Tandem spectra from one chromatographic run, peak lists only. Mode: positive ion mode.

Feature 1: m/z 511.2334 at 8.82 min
- minor, ≤ 8 %: 110.0831 137.0396 152.0729 220.0257 237.1590 267.0659 280.1167 281.1463 301.0869 303.1222 303.1732 322.0912 375.2308
- moderate, 8–33 %: 245.1266 268.1128 319.0959 320.1028
- major, > 33 %: 267.1107

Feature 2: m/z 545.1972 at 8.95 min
- minor, ≤ 8 %: 226.0243 303.0679
- moderate, 8–33 %: 269.1915 302.0761
- major, > 33 %: 268.1891 301.0731

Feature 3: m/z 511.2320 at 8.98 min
- minor, ≤ 8 %: 268.0795 269.1916 301.0347 375.1879
- moderate, 8–33 %: 268.1123
- major, > 33 %: 267.1095 268.1887

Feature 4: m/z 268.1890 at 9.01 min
- minor, ≤ 8 %: 98.9766 143.0830 148.9633 166.0702 168.0214 173.0997 215.0773 223.1153 224.9979 227.0066 236.1652 240.0806 240.9884 242.0281 249.1376 261.0100
- moderate, 8–33 %: 243.0026
- major, > 33 %: 268.1893

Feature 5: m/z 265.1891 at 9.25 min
- minor, ≤ 8 %: 110.0910 113.0272 121.0505 121.0884 122.0355 138.1024 139.0999 178.1570 191.1651 212.9592 213.0114 233.9941 237.8434 246.0979 251.1049 256.9933 263.1780
- major, > 33 %: 265.1882

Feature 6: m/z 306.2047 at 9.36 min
- minor, ≤ 8 %: 99.0673 113.1085 130.0664 133.0511 166.0699 181.0817 185.1320 192.0834 200.8554 213.0973 245.1186 248.0626 251.1460 259.1100
- moderate, 8–33 %: 141.1024 170.0988 304.1922
- major, > 33 %: 306.2042

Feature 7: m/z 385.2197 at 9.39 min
- minor, ≤ 8 %: 112.0586 136.0623 145.1112 147.0076 154.1446 164.0679 195.0572 213.0072 213.0778 227.1779 242.0889 269.1326 296.9439 299.1074 335.1273 351.0934
- moderate, 8–33 %: 281.1002
- major, > 33 %: 385.2192

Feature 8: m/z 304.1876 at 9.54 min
- moderate, 8–33 %: 97.0666 131.0848 134.1141 165.0168 169.1004 173.1374 192.0525 208.0939 209.1162 218.1905 238.0777 240.1556 251.1501 268.2702 287.1682 288.1891
- major, > 33 %: 128.1078 304.1858

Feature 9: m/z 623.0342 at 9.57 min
- minor, ≤ 8 %: 125.9907 274.9316 287.9482 289.9434 457.9824 559.0196
- moderate, 8–33 %: 331.9547 351.9607 393.9708 413.9777 415.9736 455.9862 475.9906 477.9880 541.0051 558.0156
- major, > 33 %: 540.0054 623.0314

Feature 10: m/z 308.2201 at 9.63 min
- minor, ≤ 8 %: 101.0600 103.1173 120.0487 120.0843 123.1208 134.0605 165.1224 168.9829 176.9044 183.8532 211.9781 221.8805 224.2072 227.9703 240.1715 288.1328
- moderate, 8–33 %: 306.2023
- major, > 33 %: 308.2194

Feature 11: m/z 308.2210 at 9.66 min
- minor, ≤ 8 %: 111.0443 165.0862 182.9954 195.1172 208.1576 221.1042 225.0311 234.0534 234.8869 236.1022 236.2417 238.9961 265.0908 290.2190 290.9907 294.0677
- major, > 33 %: 306.2063 308.2196

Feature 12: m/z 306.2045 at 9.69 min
- minor, ≤ 8 %: 121.0709 132.0622 169.0890 173.0618 174.0564 178.0398 189.1271 191.0171 195.0793 198.1684 249.8692 259.1295 261.1140 263.0738 275.2081 281.1939 288.0991
- major, > 33 %: 306.2007

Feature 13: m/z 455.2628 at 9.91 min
- minor, ≤ 8 %: 136.0601 153.0965 154.0159 179.0685 203.9744 213.0938 215.0687 236.1014 241.0518 261.1345 274.1331 282.2823 397.1432 433.9073 452.3372
- moderate, 8–33 %: 239.1612 240.1653
- major, > 33 %: 455.2619

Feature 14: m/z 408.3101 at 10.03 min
- minor, ≤ 8 %: 115.0760 136.9972 174.9812 193.0416 197.1828 212.1385 225.0490 252.0882 269.0849 306.0857 343.1780 351.2292
- moderate, 8–33 %: 171.0155 223.0928 311.1178 336.2257 406.2897
- major, > 33 %: 408.3118

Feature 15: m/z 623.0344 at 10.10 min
- minor, ≤ 8 %: 289.9435 329.9556 351.9588 353.9541 411.9801 478.9880 559.0223
- moderate, 8–33 %: 331.9544 393.9735 413.9764 415.9720 455.9859 475.9951 541.0104 558.0173
- major, > 33 %: 477.9900 540.0059 623.0334

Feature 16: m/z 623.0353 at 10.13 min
- minor, ≤ 8 %: 287.9467 289.9411 353.9562 373.9597 559.0195
- moderate, 8–33 %: 331.9560 351.9633 393.9704 413.9773 415.9705 455.9860 475.9949 541.0084 558.0177
- major, > 33 %: 477.9882 540.0056 623.0339

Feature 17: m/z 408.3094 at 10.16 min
- minor, ≤ 8 %: 123.0792 137.0084 137.0589 142.9409 153.0032 155.0196 164.1069 181.1360 202.0874 209.1106 237.1417 251.0947 255.7733 274.2337 406.2538
- moderate, 8–33 %: 171.0147 406.2890
- major, > 33 %: 408.3082

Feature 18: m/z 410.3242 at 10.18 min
- minor, ≤ 8 %: 116.9569 132.0454 163.1104 178.1449 200.0350 227.0459 236.1580 243.2956 250.1727 264.2104 269.1893 271.0170 351.1122 358.2458 363.1570 408.2506
- major, > 33 %: 408.3053 410.3227

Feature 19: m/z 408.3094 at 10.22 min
- minor, ≤ 8 %: 153.0063 155.0172 171.0146 225.0466 250.1755 264.1952 266.2602 274.1479 275.1571 301.0533 305.2032 361.1324 365.8179 370.2956 392.2956 406.2525 406.2907
- major, > 33 %: 408.3082

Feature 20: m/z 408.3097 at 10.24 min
- minor, ≤ 8 %: 123.0821 132.0463 155.0204 157.0235 171.0152 185.0128 206.1215 224.1210 227.0802 236.1612 250.1778 300.0467 334.1644 345.1986 365.1378 395.2603 406.2987
- major, > 33 %: 408.3081

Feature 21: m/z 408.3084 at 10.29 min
- minor, ≤ 8 %: 121.0959 155.0196 173.0115 207.0316 225.0471 225.0776 236.1677 243.2032 250.1757 283.1013 313.2970 344.2821 355.2675 363.2739 406.2408
- moderate, 8–33 %: 171.0133
- major, > 33 %: 406.2930 408.3081

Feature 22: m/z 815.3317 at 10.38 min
- minor, ≤ 8 %: 213.0718 214.0766 385.1491 472.1927 504.1158 540.2152 625.2462 711.2748 729.3298
- moderate, 8–33 %: 281.1021 299.1137 367.1319 437.1940 453.1743 471.1839 539.2075 557.2230
- major, > 33 %: 815.3282

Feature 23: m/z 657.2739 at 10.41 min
- minor, ≤ 8 %: 274.1505 309.2328 311.1033 318.1461 367.1376 382.1556 553.2278
- moderate, 8–33 %: 135.0859 209.0775 213.0710 281.0970 295.1143 299.1093 381.1469 385.1441 467.1965 471.1920
- major, > 33 %: 657.2692

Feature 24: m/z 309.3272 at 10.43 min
- minor, ≤ 8 %: 109.0929 121.1019 152.0074 161.1053 163.1021 179.1450 200.8603 202.0520 209.1189 218.8829 221.1152 236.8795 237.1461 249.1625 257.1375 276.1641
- moderate, 8–33 %: 149.0220
- major, > 33 %: 309.3247

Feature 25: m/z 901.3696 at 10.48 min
- minor, ≤ 8 %: 155.0713 281.0981 367.1377 385.1419 471.1867 540.2169 625.2419 626.2549 643.2607 711.2838 729.2892 730.3012 797.3338 815.3278
- moderate, 8–33 %: 453.1780 539.2124 557.2222
- major, > 33 %: 901.3663

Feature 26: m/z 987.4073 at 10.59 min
- minor, ≤ 8 %: 173.0798 241.1042 367.1415 437.1910 471.1845 539.2128 557.2234 625.2451 643.2509 711.2775 712.2922 729.2906 797.3125 815.3250 883.3579
- moderate, 8–33 %: 155.0721 453.1702
- major, > 33 %: 987.4052

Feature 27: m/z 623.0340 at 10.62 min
- minor, ≤ 8 %: 289.9435 290.9294 292.9252 306.2408 331.9523 351.9593 373.9633 415.9733 457.9823
- moderate, 8–33 %: 393.9672 413.9750 455.9889 475.9938 477.9911 541.0065 558.0166
- major, > 33 %: 540.0056 623.0315

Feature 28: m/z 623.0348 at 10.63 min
- minor, ≤ 8 %: 290.9305 311.9475 353.9546 395.9645 457.9845
- moderate, 8–33 %: 289.9434 331.9548 351.9618 393.9713 413.9768 415.9715 455.9872 475.9925 541.0096 558.0186
- major, > 33 %: 477.9886 540.0056 623.0319

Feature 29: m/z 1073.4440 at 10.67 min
- minor, ≤ 8 %: 156.0751 173.0817 241.1068 259.1194 327.1393 367.1319 431.2002 539.2077 557.2222 625.2505 643.2651 711.3021 729.3088 797.3305 798.3218 883.3637
- moderate, 8–33 %: 155.0685
- major, > 33 %: 1073.4391

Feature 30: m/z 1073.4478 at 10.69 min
- minor, ≤ 8 %: 173.0778 241.1089 242.1077 259.1093 313.1799 327.1355 367.1414 368.1485 453.1704 517.2268 711.2729 815.3434 883.3644 988.3835 988.4298
- moderate, 8–33 %: 155.0702 539.2141
- major, > 33 %: 1073.4427

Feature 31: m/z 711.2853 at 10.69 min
- minor, ≤ 8 %: 114.0581 162.1292 187.1340 392.2972 398.9385 438.1982 454.1832 626.2675 627.2673
- moderate, 8–33 %: 195.0606 368.1364 539.2080 625.2377
- major, > 33 %: 281.0973 367.1359 437.1942 453.1741 711.2857

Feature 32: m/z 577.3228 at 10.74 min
- minor, ≤ 8 %: 294.2178 305.2066 323.1574 334.2479 350.1697 369.1812 433.3177 436.2412 437.2441 463.2499 464.2498 533.3301 545.2832 550.3282 551.3271
- moderate, 8–33 %: 368.1776 549.3239
- major, > 33 %: 577.3190

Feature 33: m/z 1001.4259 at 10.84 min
- minor, ≤ 8 %: 97.0676 155.0670 241.1137 284.1234 295.1144 303.1916 381.1485 467.1874 468.1864 472.1930 553.2192 725.3129 729.3051 897.3886
- moderate, 8–33 %: 554.2272 663.3523 811.3340
- major, > 33 %: 1001.4214

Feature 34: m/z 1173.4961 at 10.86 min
- minor, ≤ 8 %: 155.0715 156.0716 157.0764 175.0993 217.0399 221.1234 241.1130 255.1307 327.1464 354.2269 367.1344 367.9384 539.2055 644.0102 663.3343 753.8245 811.3348
- major, > 33 %: 1173.4886

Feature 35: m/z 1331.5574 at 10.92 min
- minor, ≤ 8 %: 241.0300 387.1374 407.2814 431.1772 648.2448 711.2599 724.3704 900.3832
- moderate, 8–33 %: 120.9476 155.0718 241.1045 242.1060 346.1573 404.2378 428.2978 800.1246 803.5151
- major, > 33 %: 1331.5430

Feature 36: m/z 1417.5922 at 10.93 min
- minor, ≤ 8 %: 242.1084 259.1245 345.1503 346.1541 413.1778 431.1913 432.1985 499.2105 517.2238 518.2382 603.2639 604.2776 1412.6428 1413.6414
- moderate, 8–33 %: 155.0705 241.1060 327.1432
- major, > 33 %: 1417.5861

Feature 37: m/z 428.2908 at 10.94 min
- minor, ≤ 8 %: 394.3153 411.1774
- moderate, 8–33 %: 391.2992 393.3182
- major, > 33 %: 390.2958 392.3119

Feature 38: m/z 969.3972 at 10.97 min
- minor, ≤ 8 %: 156.0695 281.1103 379.1393 453.1519 453.1824 511.1582 634.7480 712.3156 797.3171 800.0839 837.4323
- moderate, 8–33 %: 367.1407 392.3116 539.2125 625.2460 626.2484 711.2838
- major, > 33 %: 969.3909

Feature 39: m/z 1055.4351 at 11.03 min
- minor, ≤ 8 %: 155.0687 156.0737 241.1043 327.1394 329.2002 367.1412 453.1736 539.2101 626.2499 693.3767 711.2887 712.2888 797.3239 798.3267 883.3705 971.3924
- moderate, 8–33 %: 625.2444
- major, > 33 %: 1055.4298

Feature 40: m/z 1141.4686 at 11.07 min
- minor, ≤ 8 %: 155.0701 173.0824 241.1079 327.1446 453.1757 539.2041 625.2477 626.2467 711.2784 712.2891 797.3145 883.3517 884.3535 969.3980 970.3882 1056.4324 1138.5339
- major, > 33 %: 1141.4678

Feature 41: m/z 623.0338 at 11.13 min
- minor, ≤ 8 %: 289.9396 291.9393 329.9542 353.9570 395.9677 457.9826
- moderate, 8–33 %: 331.9554 351.9573 393.9717 413.9736 415.9722 455.9902 475.9947 541.0038
- major, > 33 %: 477.9887 540.0074 558.0157 623.0309

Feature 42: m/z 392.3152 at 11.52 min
- moderate, 8–33 %: 125.0211 127.1010 132.0761 137.0541 138.1278 143.0867 145.0780 154.0847 165.0554 204.1106 210.1295 269.1776 278.1799 333.1575 334.1180 376.2780
- major, > 33 %: 250.1763 390.2980

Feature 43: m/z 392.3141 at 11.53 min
- minor, ≤ 8 %: 100.0371 101.0572 111.0736 113.0824 123.0779 151.1120 167.1389 180.1871 195.0947 196.1167 231.1254 235.2339 250.1760 261.1491 331.0508 355.2296 390.2912
- major, > 33 %: 392.3119

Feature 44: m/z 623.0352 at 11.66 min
- minor, ≤ 8 %: 204.9727 269.9344 289.9423 325.2112 331.9534 457.9791 559.0150
- moderate, 8–33 %: 351.9598 393.9707 413.9744 415.9727 455.9842 475.9915 477.9915 541.0103 558.0152
- major, > 33 %: 540.0069 623.0323

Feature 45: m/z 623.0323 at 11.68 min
- minor, ≤ 8 %: 269.9390 331.9551 349.9655 351.9611 352.9428 457.9853
- moderate, 8–33 %: 289.9436 321.2386 393.9689 413.9802 415.9736 455.9866 475.9908 541.0084 558.0186
- major, > 33 %: 477.9892 540.0052 623.0306

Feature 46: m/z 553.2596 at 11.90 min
- minor, ≤ 8 %: 109.1012 225.0406 227.0254 283.2844 296.3100 297.0779 303.0149 326.0548
- moderate, 8–33 %: 123.0423 223.0639 282.2768 285.0059 325.0612 355.0703 356.0733 551.6304
- major, > 33 %: 550.6351 553.2537

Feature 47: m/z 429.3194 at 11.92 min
- minor, ≤ 8 %: 97.1016 120.0846 187.1105 189.0166 249.1696 280.1521 298.1655 299.1693 330.2009 356.2335 371.1631 371.2576 382.2628 387.1934 427.2979 427.3444
- moderate, 8–33 %: 301.1415
- major, > 33 %: 429.3204

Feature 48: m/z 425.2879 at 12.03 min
- minor, ≤ 8 %: 164.1475 174.0512 266.1481 270.1684 322.2721 323.1539 327.1913
- moderate, 8–33 %: 171.0229 173.0082 195.1071 217.1832 219.0305 298.1649 315.1179 333.1313 382.2399 423.2719
- major, > 33 %: 425.2856

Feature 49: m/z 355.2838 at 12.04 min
- minor, ≤ 8 %: 117.0687 121.1005 151.1437 186.1122 190.0985 196.1214 204.0952 208.1217 209.0747 220.1722 237.1111 263.2393 278.1900 282.1541 308.3257 309.1346 310.2204
- major, > 33 %: 355.2823

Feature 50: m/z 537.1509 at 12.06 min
- moderate, 8–33 %: 224.0584 225.0406 267.0022 281.0538 283.2814 285.0074 287.0027 300.3094 303.0170 356.0657 461.2743 462.2758
- major, > 33 %: 223.0634 281.2984 282.2808 299.0634 299.3069 355.0670

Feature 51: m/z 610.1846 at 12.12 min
- moderate, 8–33 %: 149.0442 167.0561 240.0941 266.9978 281.0503 287.0012 300.0593 301.0621 303.0228 357.0657 400.9787 415.0368 418.9942
- major, > 33 %: 239.0935 285.0086 299.0610 355.0692 356.0699

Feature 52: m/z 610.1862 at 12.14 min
- minor, ≤ 8 %: 357.0656 419.9985
- moderate, 8–33 %: 167.0551 221.0838 240.0953 266.9983 281.0517 286.0106 300.0583 303.0207 400.9861 415.0367 418.9966
- major, > 33 %: 239.0939 285.0085 299.0617 355.0685 356.0709

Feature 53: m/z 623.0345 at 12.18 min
- minor, ≤ 8 %: 185.9484 245.9340 291.9388 395.9639 411.9806 457.9863 541.0102
- moderate, 8–33 %: 331.9506 351.9618 393.9681 413.9742 415.9717 455.9877 475.9969
- major, > 33 %: 477.9877 540.0072 558.0186 623.0319

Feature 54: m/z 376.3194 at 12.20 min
- minor, ≤ 8 %: 111.0815 202.0920 226.1629 227.0813 232.2095 235.0951 237.1573 244.1663 295.1856 357.3112
- moderate, 8–33 %: 121.1028 333.2101 374.3001
- major, > 33 %: 376.3189

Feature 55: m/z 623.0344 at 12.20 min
- minor, ≤ 8 %: 289.9435 290.9317 291.9441 331.9530 333.9473 415.9732 457.9848 619.5215
- moderate, 8–33 %: 351.9628 393.9732 413.9761 455.9857 475.9905 477.9895 541.0097 558.0163
- major, > 33 %: 540.0065 623.0287

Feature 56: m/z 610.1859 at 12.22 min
- moderate, 8–33 %: 149.0456 167.0556 221.0839 240.0955 266.9994 281.0492 286.0080 300.0600 303.0184 344.9754 357.0677 415.0362 418.9941
- major, > 33 %: 239.0932 285.0087 299.0616 355.0702 356.0719

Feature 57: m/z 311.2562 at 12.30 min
- minor, ≤ 8 %: 109.0649 123.0755 135.1194 158.0911 167.0736 179.0747 184.9807 195.1630 208.0720 209.1206 222.1459 265.1367 266.1346 268.1587 295.2043
- moderate, 8–33 %: 267.1786 309.3301
- major, > 33 %: 311.2554

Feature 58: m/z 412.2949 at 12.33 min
- minor, ≤ 8 %: 142.9764 223.0942 239.0912 378.3298 410.2632
- moderate, 8–33 %: 377.3195
- major, > 33 %: 376.3171

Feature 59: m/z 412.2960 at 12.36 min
- minor, ≤ 8 %: 237.1052
- moderate, 8–33 %: 377.3222
- major, > 33 %: 376.3170

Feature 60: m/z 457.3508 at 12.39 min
- minor, ≤ 8 %: 95.0899 98.1031 133.1017 138.0551 153.0958 163.1429 171.1075 172.0822 175.0558 191.1111 205.0838 209.1317 247.0910 291.1574 352.1109 387.1010 455.3103
- major, > 33 %: 457.3501

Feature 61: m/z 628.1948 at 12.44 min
- moderate, 8–33 %: 167.0543 224.0631 281.0521 286.0113 300.0633 303.0218 357.0659 359.0292 360.0266 371.1014 373.0842 429.0829
- major, > 33 %: 223.0643 225.0418 285.0105 299.0610 355.0701 356.0699

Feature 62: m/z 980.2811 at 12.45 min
- moderate, 8–33 %: 221.0831 225.0439 281.0477 300.0628 356.0710 357.0642 360.0302 415.0351 430.0900 431.0921 504.1058
- major, > 33 %: 167.0560 239.0952 299.0621 355.0680 359.0259 429.0862 503.1097

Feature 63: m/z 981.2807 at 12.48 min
- moderate, 8–33 %: 221.0842 225.0406 240.0974 295.1026 300.0636 301.0601 356.0718 415.0363 431.0842 504.1094
- major, > 33 %: 167.0556 239.0935 299.0603 355.0696 359.0265 429.0876 430.0865 503.1067

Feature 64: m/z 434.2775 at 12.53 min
- moderate, 8–33 %: 120.0666 150.1283 164.0769 167.1447 174.9721 180.0825 182.1306 205.0383 238.1075 249.1532 253.0995 279.1737 377.3219 389.2215 399.2895 431.3508 432.2512
- major, > 33 %: 376.3190

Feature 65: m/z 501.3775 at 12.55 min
- minor, ≤ 8 %: 121.0686 123.0430 140.0650 197.0801 209.1212 229.1155 245.0275 267.1180 295.1141 297.1250 376.3211 377.3229 401.2268 498.2499 499.3997
- moderate, 8–33 %: 227.0247 499.3459
- major, > 33 %: 501.3769

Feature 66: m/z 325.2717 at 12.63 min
- minor, ≤ 8 %: 105.0681 112.0770 124.0867 134.0576 147.0839 177.0969 234.1830 236.1343 237.1036 254.1801 263.1665 269.1394 280.1596 282.1731
- moderate, 8–33 %: 139.1091 235.1317 265.1064
- major, > 33 %: 325.2708

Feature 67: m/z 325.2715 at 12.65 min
- minor, ≤ 8 %: 148.1135 163.1473 179.1219 218.1187 219.1715 227.1785 234.1372 236.1632 242.2443 265.1549 277.2349 279.2125 281.1703 291.2031 297.2180 299.3315 323.2606
- major, > 33 %: 325.2712

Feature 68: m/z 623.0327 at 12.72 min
- minor, ≤ 8 %: 289.9982 329.9583 351.9542 373.9643 559.0227 620.3498 621.4305
- moderate, 8–33 %: 204.9761 331.9558 393.9689 413.9784 455.9868 475.9936 477.9855 558.0212 620.5297
- major, > 33 %: 540.0067 623.0285

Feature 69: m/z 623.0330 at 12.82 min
- minor, ≤ 8 %: 193.0791 351.9641 519.9943
- moderate, 8–33 %: 269.9369 393.9771 413.9839 415.9755 416.9612 455.9839 475.9872 541.0121 558.0162 559.5144 619.4893 621.4106
- major, > 33 %: 477.9906 540.0075 623.0356

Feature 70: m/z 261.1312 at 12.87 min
- minor, ≤ 8 %: 167.0675 179.1019 217.0915 218.1205
- moderate, 8–33 %: 113.0251 169.0976 203.0257 214.1340
- major, > 33 %: 261.1288

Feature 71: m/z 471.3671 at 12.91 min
- minor, ≤ 8 %: 99.0431 121.0601 193.0782 195.1347 237.1113 255.0239 261.1194 287.1781 289.0981 295.2281 355.2243 358.1140 429.1595 469.2670 469.3788
- moderate, 8–33 %: 209.0768 469.2141
- major, > 33 %: 471.3657

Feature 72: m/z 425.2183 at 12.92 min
- moderate, 8–33 %: 125.1044 178.1275 207.0903 241.1200 308.2929 383.3036
- major, > 33 %: 114.0949 137.0602 148.1200 185.0415 195.0974 221.1067 293.1332 324.3168 378.2382 382.2202 405.2738 423.1365

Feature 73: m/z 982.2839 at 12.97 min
- moderate, 8–33 %: 281.0514 341.0151 357.0645 361.0271 416.0357 430.0928 431.0840
- major, > 33 %: 167.0559 225.0418 239.0955 299.0613 300.0642 355.0685 356.0718 359.0271 415.0389 429.0878 503.1065

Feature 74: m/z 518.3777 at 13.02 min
- minor, ≤ 8 %: 175.1156 193.0859 300.1660 309.3148
- moderate, 8–33 %: 249.0643 281.2948 305.1382 339.2864 347.1697 347.3341 362.1942 363.1918 399.2808 473.3124 515.4476 516.4459
- major, > 33 %: 361.1920 417.2552

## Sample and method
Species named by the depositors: Colostethus panamansis
Mass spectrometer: maXis
Setting: ventral skin
Extract: ethyl acetate
Medium: R2A broth
Project: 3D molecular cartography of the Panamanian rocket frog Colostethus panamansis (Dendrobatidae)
